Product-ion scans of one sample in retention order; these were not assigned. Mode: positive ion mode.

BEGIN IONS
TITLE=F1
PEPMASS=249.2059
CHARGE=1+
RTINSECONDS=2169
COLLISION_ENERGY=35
100.8542 5
114.9208 31
117.0291 10
173.0314 100
174.9477 10
206.8714 2
207.8251 5
231.0824 23
END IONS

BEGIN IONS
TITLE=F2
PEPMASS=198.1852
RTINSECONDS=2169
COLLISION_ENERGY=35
66.9192 14
68.8929 47
71.0249 6
71.8901 19
78.9364 27
80.9192 65
82.9779 75
84.0061 6
85.9498 24
92.9784 31
94.9991 46
96.9282 100
100.0550 36
106.9777 39
108.8973 14
111.0244 35
114.0563 24
121.0123 37
123.0672 9
124.9937 26
128.0648 27
135.0637 14
138.1107 9
139.1376 12
142.1281 13
157.0168 23
163.1897 11
180.1400 39
END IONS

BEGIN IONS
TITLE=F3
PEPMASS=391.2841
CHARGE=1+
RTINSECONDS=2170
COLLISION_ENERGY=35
149.0556 100
149.9265 57
166.9460 18
167.9275 24
208.8598 6
251.1044 8
260.0244 12
268.9271 12
279.0806 45
280.1389 7
286.1358 7
301.0184 8
329.1927 19
349.6667 12
351.2732 12
360.4421 8
369.6537 8
374.1123 77
375.3626 12
END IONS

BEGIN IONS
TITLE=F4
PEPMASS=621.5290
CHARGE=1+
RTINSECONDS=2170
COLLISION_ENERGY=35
547.0936 46
563.3762 34
575.0556 25
576.9332 100
581.8071 26
582.4416 17
591.8823 18
603.1413 25
612.9398 41
END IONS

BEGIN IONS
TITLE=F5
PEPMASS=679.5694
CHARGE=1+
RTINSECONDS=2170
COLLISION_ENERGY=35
210.9619 14
309.3824 59
313.1801 33
532.4277 14
596.4791 32
659.3123 18
661.3407 15
664.0355 100
END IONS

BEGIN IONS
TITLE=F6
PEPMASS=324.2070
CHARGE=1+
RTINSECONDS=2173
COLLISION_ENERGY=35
212.1507 2
268.1559 100
269.1837 43
END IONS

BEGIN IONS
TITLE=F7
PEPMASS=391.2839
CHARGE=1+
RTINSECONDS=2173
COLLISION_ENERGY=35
149.0022 100
150.0154 65
166.9851 17
167.8407 13
252.3065 5
259.8573 5
278.7109 19
280.0126 31
329.2823 5
347.1158 7
351.0154 10
356.3985 8
364.1815 9
365.2046 10
372.0275 7
373.1491 13
374.2136 6
375.3137 7
END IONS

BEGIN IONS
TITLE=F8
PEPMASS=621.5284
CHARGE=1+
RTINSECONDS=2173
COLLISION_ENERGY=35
313.0610 100
355.3602 15
603.2150 52
END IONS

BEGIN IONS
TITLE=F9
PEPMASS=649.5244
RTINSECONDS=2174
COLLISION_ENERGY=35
261.3138 23
310.9485 17
371.4399 39
379.0986 100
560.8478 54
615.1103 31
END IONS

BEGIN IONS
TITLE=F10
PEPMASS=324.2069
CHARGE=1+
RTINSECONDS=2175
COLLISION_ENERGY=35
212.1225 3
268.1541 100
END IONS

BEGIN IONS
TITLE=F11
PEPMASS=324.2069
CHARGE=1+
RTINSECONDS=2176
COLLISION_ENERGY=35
212.2061 3
268.1659 100
269.1577 55
END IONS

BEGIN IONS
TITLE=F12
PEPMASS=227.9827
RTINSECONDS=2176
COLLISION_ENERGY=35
186.8882 100
209.1308 6
210.0197 7
END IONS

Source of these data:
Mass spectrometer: LTQ-FT (Thermo Fisher Scientific)
Sample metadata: blank injection
Dataset: LC-MS analysis of parsley
Accession: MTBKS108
